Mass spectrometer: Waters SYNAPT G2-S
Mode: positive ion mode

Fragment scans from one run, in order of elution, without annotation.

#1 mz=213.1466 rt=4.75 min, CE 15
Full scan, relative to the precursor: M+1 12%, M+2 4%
> x:100.022, height:42
> x:105.069, height:40
> x:115.055, height:42
> x:119.016, height:40
> x:125.005, height:44
> x:128.062, height:64
> x:128.123, height:38
> x:131.086, height:56
> x:133.979, height:44
> x:134.002, height:70
> x:134.125, height:42
> x:135.084, height:44
> x:139.052, height:36
> x:140.971, height:54
> x:153.977, height:34
> x:155.011, height:48
> x:159.082, height:38
> x:160.995, height:30
> x:161.094, height:80
> x:173.099, height:100
> x:176.982, height:46
> x:186.072, height:30

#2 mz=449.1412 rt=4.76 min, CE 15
> x:105.068, height:42
> x:121.030, height:57
> x:171.056, height:70
> x:176.903, height:50
> x:178.139, height:47
> x:186.021, height:47
> x:187.078, height:54
> x:203.073, height:46
> x:235.123, height:56
> x:266.076, height:43
> x:267.123, height:83
> x:272.103, height:62
> x:273.103, height:74
> x:273.113, height:99
> x:274.146, height:70
> x:275.122, height:67
> x:275.164, height:100
> x:291.172, height:54
> x:327.097, height:51
> x:374.095, height:60
> x:427.226, height:92
> x:430.832, height:53

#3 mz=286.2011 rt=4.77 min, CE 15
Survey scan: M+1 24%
> x:119.088, height:59
> x:134.950, height:100
> x:141.069, height:76
> x:142.077, height:48
> x:143.082, height:41
> x:148.111, height:74
> x:152.061, height:85
> x:156.089, height:43
> x:160.078, height:50
> x:165.071, height:72
> x:168.097, height:78
> x:171.116, height:43
> x:185.060, height:87
> x:190.059, height:46
> x:196.130, height:48
> x:197.094, height:59
> x:203.987, height:52
> x:219.982, height:59
> x:227.103, height:70
> x:228.143, height:52
> x:231.095, height:54
> x:254.976, height:67

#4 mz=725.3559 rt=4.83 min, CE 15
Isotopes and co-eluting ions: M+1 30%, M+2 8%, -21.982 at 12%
> x:679.348, height:1
> x:725.355, height:100

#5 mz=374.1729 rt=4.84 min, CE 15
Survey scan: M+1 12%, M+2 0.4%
> x:115.051, height:10
> x:123.010, height:12
> x:135.985, height:10
> x:142.078, height:17
> x:145.101, height:14
> x:162.087, height:12
> x:180.098, height:15
> x:201.040, height:15
> x:209.887, height:13
> x:210.097, height:20
> x:211.056, height:15
> x:221.154, height:13
> x:223.109, height:10
> x:225.144, height:14
> x:244.111, height:11
> x:273.081, height:13
> x:277.177, height:10
> x:327.128, height:11
> x:330.016, height:11
> x:330.199, height:11
> x:334.147, height:13
> x:374.175, height:100

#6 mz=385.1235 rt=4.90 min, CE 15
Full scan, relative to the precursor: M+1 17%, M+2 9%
> x:137.099, height:37
> x:137.137, height:44
> x:146.083, height:49
> x:149.093, height:43
> x:172.978, height:36
> x:174.060, height:54
> x:176.866, height:40
> x:180.105, height:100
> x:197.007, height:50
> x:197.077, height:47
> x:208.931, height:37
> x:209.139, height:54
> x:229.125, height:52
> x:236.853, height:34
> x:245.163, height:44
> x:246.269, height:33
> x:269.834, height:46
> x:288.066, height:53
> x:307.088, height:33
> x:327.170, height:85
> x:344.138, height:36
> x:369.239, height:65

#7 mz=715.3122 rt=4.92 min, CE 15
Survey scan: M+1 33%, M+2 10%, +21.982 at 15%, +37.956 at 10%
> x:136.077, height:50
> x:183.994, height:61
> x:193.121, height:59
> x:315.203, height:93
> x:325.084, height:59
> x:359.897, height:70
> x:363.193, height:59
> x:369.155, height:83
> x:398.145, height:72
> x:413.201, height:57
> x:455.864, height:54
> x:456.083, height:98
> x:502.254, height:85
> x:513.211, height:65
> x:527.064, height:67
> x:627.068, height:74
> x:639.346, height:100
> x:661.173, height:52
> x:676.586, height:50
> x:689.298, height:72
> x:690.798, height:72
> x:713.328, height:87

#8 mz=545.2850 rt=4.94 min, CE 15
> x:167.085, height:2
> x:190.049, height:3
> x:192.093, height:4
> x:227.193, height:3
> x:246.859, height:2
> x:253.999, height:3
> x:267.022, height:3
> x:273.005, height:3
> x:276.126, height:4
> x:302.897, height:3
> x:321.063, height:4
> x:401.911, height:3
> x:406.149, height:3
> x:430.044, height:3
> x:456.283, height:3
> x:470.460, height:3
> x:483.917, height:3
> x:494.436, height:3
> x:516.857, height:4
> x:531.823, height:3
> x:540.720, height:3
> x:545.284, height:100

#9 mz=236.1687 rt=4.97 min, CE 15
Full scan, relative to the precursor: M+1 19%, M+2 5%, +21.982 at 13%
> x:103.051, height:24
> x:108.056, height:55
> x:115.093, height:29
> x:121.030, height:34
> x:128.062, height:47
> x:131.089, height:35
> x:132.904, height:51
> x:136.896, height:27
> x:137.083, height:52
> x:140.145, height:44
> x:149.906, height:35
> x:150.915, height:100
> x:151.925, height:31
> x:157.899, height:69
> x:165.077, height:37
> x:176.990, height:28
> x:177.925, height:33
> x:179.085, height:29
> x:182.082, height:37
> x:191.180, height:27
> x:195.074, height:27
> x:196.126, height:58

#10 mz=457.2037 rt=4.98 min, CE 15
> x:131.045, height:49
> x:163.075, height:36
> x:185.095, height:36
> x:211.057, height:35
> x:219.117, height:45
> x:227.094, height:36
> x:245.139, height:40
> x:247.148, height:100
> x:279.174, height:48
> x:282.177, height:36
> x:296.723, height:43
> x:300.763, height:40
> x:303.141, height:48
> x:304.044, height:38
> x:319.845, height:54
> x:328.145, height:45
> x:361.846, height:41
> x:371.743, height:43
> x:387.197, height:35
> x:393.781, height:54
> x:407.169, height:44
> x:425.312, height:36

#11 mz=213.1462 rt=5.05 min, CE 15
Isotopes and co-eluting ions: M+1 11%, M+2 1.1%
> x:102.092, height:54
> x:105.071, height:55
> x:115.056, height:66
> x:139.055, height:69
> x:145.079, height:69
> x:147.030, height:52
> x:154.160, height:83
> x:159.056, height:79
> x:159.080, height:55
> x:170.082, height:66
> x:170.097, height:53
> x:170.104, height:67
> x:188.079, height:48
> x:194.904, height:48
> x:194.913, height:100
> x:213.145, height:75

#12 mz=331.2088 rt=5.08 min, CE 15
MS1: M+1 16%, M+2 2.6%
> x:103.032, height:1
> x:111.054, height:1
> x:114.094, height:1
> x:126.832, height:1
> x:147.037, height:1
> x:158.949, height:1
> x:162.051, height:1
> x:165.061, height:1
> x:171.121, height:1
> x:199.087, height:1
> x:209.037, height:1
> x:211.075, height:1
> x:214.085, height:1
> x:215.125, height:1
> x:237.138, height:1
> x:242.209, height:1
> x:242.876, height:1
> x:255.964, height:1
> x:285.301, height:1
> x:307.149, height:1
> x:310.186, height:1
> x:331.210, height:100

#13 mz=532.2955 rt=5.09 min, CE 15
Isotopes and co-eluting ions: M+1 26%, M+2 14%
> x:133.086, height:25
> x:146.061, height:7
> x:159.079, height:7
> x:205.105, height:11
> x:211.060, height:6
> x:217.158, height:100
> x:218.161, height:15
> x:235.171, height:20
> x:249.132, height:6
> x:298.081, height:6
> x:329.064, height:16
> x:355.987, height:7
> x:359.102, height:6
> x:359.114, height:38
> x:371.070, height:6
> x:415.259, height:7
> x:468.360, height:6
> x:487.275, height:7
> x:488.273, height:7
> x:519.518, height:6
> x:521.125, height:6
> x:532.294, height:45

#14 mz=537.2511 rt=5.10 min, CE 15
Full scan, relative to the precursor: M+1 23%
> x:252.090, height:1
> x:327.093, height:1
> x:332.952, height:1
> x:359.113, height:1
> x:360.115, height:1
> x:447.221, height:1
> x:491.236, height:1
> x:491.249, height:3
> x:492.249, height:2
> x:537.251, height:100

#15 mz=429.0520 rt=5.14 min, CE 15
> x:120.077, height:20
> x:120.081, height:29
> x:126.968, height:22
> x:133.070, height:19
> x:138.092, height:20
> x:180.102, height:100
> x:181.111, height:16
> x:191.074, height:25
> x:203.071, height:28
> x:210.074, height:15
> x:221.086, height:19
> x:234.064, height:18
> x:244.062, height:17
> x:265.072, height:20
> x:284.217, height:18
> x:297.102, height:18
> x:304.082, height:68
> x:304.088, height:25
> x:305.091, height:61
> x:306.096, height:18
> x:316.803, height:21
> x:385.115, height:17

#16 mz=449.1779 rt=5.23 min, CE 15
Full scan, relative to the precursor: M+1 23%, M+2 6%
> x:103.040, height:2
> x:159.082, height:1
> x:159.100, height:2
> x:202.087, height:2
> x:203.175, height:2
> x:220.059, height:1
> x:227.060, height:2
> x:240.069, height:1
> x:248.743, height:2
> x:273.145, height:2
> x:273.152, height:1
> x:276.156, height:2
> x:276.163, height:8
> x:277.788, height:2
> x:285.249, height:1
> x:295.024, height:2
> x:300.161, height:2
> x:317.070, height:2
> x:331.129, height:1
> x:349.306, height:2
> x:371.102, height:2
> x:449.179, height:100

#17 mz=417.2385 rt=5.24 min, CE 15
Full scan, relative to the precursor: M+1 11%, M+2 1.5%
> x:107.074, height:18
> x:120.079, height:16
> x:122.097, height:28
> x:128.071, height:100
> x:131.074, height:32
> x:133.066, height:17
> x:144.082, height:27
> x:145.088, height:16
> x:160.111, height:22
> x:165.068, height:23
> x:180.102, height:21
> x:192.101, height:19
> x:194.116, height:19
> x:208.139, height:19
> x:218.259, height:16
> x:220.134, height:61
> x:221.138, height:18
> x:248.815, height:19
> x:290.138, height:17
> x:295.164, height:16
> x:345.223, height:35
> x:356.174, height:23

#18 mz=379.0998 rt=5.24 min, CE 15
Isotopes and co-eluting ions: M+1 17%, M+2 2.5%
> x:135.078, height:85
> x:148.973, height:59
> x:153.023, height:100
> x:157.103, height:56
> x:161.994, height:49
> x:165.057, height:49
> x:166.072, height:49
> x:194.856, height:77
> x:206.048, height:77
> x:214.855, height:80
> x:227.136, height:87
> x:234.065, height:62
> x:235.136, height:72
> x:238.014, height:59
> x:247.180, height:49
> x:249.048, height:54
> x:299.136, height:80
> x:309.906, height:56
> x:310.906, height:64
> x:341.067, height:59
> x:365.202, height:67
> x:369.956, height:85

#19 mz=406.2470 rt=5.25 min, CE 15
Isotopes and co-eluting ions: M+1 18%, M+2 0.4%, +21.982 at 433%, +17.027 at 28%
> x:147.077, height:56
> x:149.008, height:72
> x:150.054, height:67
> x:159.119, height:100
> x:176.962, height:77
> x:191.074, height:67
> x:193.035, height:82
> x:215.121, height:56
> x:219.019, height:74
> x:225.127, height:59
> x:230.116, height:74
> x:233.147, height:87
> x:233.153, height:65
> x:233.236, height:85
> x:265.800, height:62
> x:291.829, height:62
> x:296.799, height:69
> x:329.098, height:69
> x:342.037, height:100
> x:389.171, height:74
> x:390.117, height:62
> x:390.191, height:67

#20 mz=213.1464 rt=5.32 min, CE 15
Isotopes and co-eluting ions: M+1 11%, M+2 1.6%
> x:100.958, height:34
> x:114.972, height:32
> x:117.070, height:70
> x:119.087, height:55
> x:120.931, height:100
> x:127.055, height:96
> x:135.011, height:42
> x:142.080, height:40
> x:157.102, height:47
> x:181.064, height:40
> x:198.075, height:30
> x:198.123, height:66

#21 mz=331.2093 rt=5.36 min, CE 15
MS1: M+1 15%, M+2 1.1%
> x:178.083, height:1
> x:223.092, height:1
> x:225.885, height:1
> x:232.829, height:1
> x:273.165, height:1
> x:275.967, height:1
> x:307.985, height:1
> x:331.209, height:100

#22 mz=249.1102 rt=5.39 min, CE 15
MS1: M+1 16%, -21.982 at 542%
> x:117.109, height:31
> x:124.989, height:48
> x:130.913, height:24
> x:132.903, height:50
> x:138.055, height:24
> x:144.079, height:27
> x:145.101, height:27
> x:148.910, height:29
> x:150.916, height:32
> x:151.083, height:22
> x:152.910, height:23
> x:154.082, height:28
> x:167.917, height:100
> x:168.923, height:22
> x:176.918, height:25
> x:176.985, height:33
> x:187.116, height:28
> x:187.987, height:28
> x:190.936, height:42
> x:192.050, height:25
> x:203.076, height:25
> x:210.091, height:29

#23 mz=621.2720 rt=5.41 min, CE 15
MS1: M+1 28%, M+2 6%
> x:575.268, height:3
> x:576.268, height:1
> x:621.271, height:100

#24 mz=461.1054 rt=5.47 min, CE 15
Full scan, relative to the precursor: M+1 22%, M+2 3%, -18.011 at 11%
> x:115.059, height:58
> x:131.088, height:57
> x:146.193, height:58
> x:147.082, height:69
> x:149.024, height:58
> x:175.150, height:51
> x:182.068, height:71
> x:192.928, height:64
> x:214.068, height:47
> x:229.083, height:45
> x:248.983, height:62
> x:259.100, height:55
> x:268.098, height:45
> x:285.067, height:68
> x:287.122, height:52
> x:389.898, height:60
> x:391.177, height:60
> x:406.135, height:100
> x:420.108, height:78
> x:424.104, height:47
> x:444.222, height:62
> x:461.106, height:45

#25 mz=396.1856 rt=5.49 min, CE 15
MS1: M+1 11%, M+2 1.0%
> x:117.009, height:5
> x:123.952, height:5
> x:142.115, height:5
> x:156.811, height:6
> x:158.016, height:4
> x:197.116, height:4
> x:201.863, height:4
> x:212.025, height:5
> x:223.096, height:6
> x:223.131, height:10
> x:229.080, height:6
> x:244.953, height:4
> x:256.041, height:4
> x:257.958, height:4
> x:277.734, height:19
> x:286.004, height:6
> x:294.068, height:5
> x:298.865, height:4
> x:339.969, height:6
> x:386.110, height:5
> x:386.389, height:5
> x:396.186, height:100

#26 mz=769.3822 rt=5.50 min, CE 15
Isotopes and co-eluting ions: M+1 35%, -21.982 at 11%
> x:628.203, height:1
> x:723.375, height:1
> x:769.382, height:100

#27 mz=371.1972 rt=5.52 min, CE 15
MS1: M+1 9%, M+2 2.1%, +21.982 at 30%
> x:111.044, height:42
> x:119.075, height:75
> x:126.982, height:49
> x:143.086, height:82
> x:155.112, height:44
> x:159.117, height:87
> x:171.012, height:45
> x:175.080, height:47
> x:198.034, height:45
> x:212.030, height:53
> x:229.060, height:60
> x:237.087, height:60
> x:244.135, height:100
> x:256.869, height:58
> x:263.139, height:49
> x:294.677, height:49
> x:325.073, height:76
> x:331.095, height:67
> x:343.338, height:47
> x:353.167, height:44
> x:353.188, height:49
> x:354.028, height:64

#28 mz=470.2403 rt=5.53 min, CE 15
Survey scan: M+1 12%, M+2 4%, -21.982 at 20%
> x:104.995, height:6
> x:131.070, height:7
> x:148.087, height:5
> x:181.106, height:9
> x:195.070, height:7
> x:208.069, height:6
> x:241.098, height:5
> x:247.101, height:7
> x:253.853, height:5
> x:277.181, height:6
> x:293.137, height:5
> x:297.170, height:6
> x:311.128, height:10
> x:348.182, height:6
> x:348.758, height:5
> x:364.651, height:5
> x:365.162, height:5
> x:385.206, height:6
> x:389.154, height:7
> x:423.125, height:6
> x:429.069, height:5
> x:470.239, height:100

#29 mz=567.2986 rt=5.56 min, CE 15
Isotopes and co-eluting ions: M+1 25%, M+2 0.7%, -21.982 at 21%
> x:108.080, height:3
> x:120.048, height:3
> x:130.073, height:5
> x:152.056, height:6
> x:225.209, height:5
> x:266.140, height:4
> x:279.253, height:5
> x:304.148, height:3
> x:307.157, height:3
> x:335.042, height:4
> x:339.143, height:3
> x:353.051, height:3
> x:365.178, height:3
> x:371.937, height:3
> x:379.154, height:2
> x:392.873, height:2
> x:422.181, height:4
> x:432.018, height:3
> x:445.755, height:3
> x:529.004, height:4
> x:548.226, height:2
> x:567.296, height:100

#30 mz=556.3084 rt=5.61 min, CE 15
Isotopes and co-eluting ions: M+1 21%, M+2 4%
> x:116.133, height:22
> x:168.103, height:25
> x:180.103, height:100
> x:180.162, height:26
> x:183.008, height:23
> x:186.125, height:27
> x:198.120, height:30
> x:205.061, height:40
> x:245.094, height:29
> x:255.096, height:34
> x:271.285, height:25
> x:291.971, height:35
> x:312.152, height:25
> x:327.164, height:25
> x:336.217, height:36
> x:383.100, height:29
> x:393.215, height:31
> x:410.216, height:24
> x:415.717, height:24
> x:490.733, height:26
> x:504.817, height:29
> x:525.288, height:46
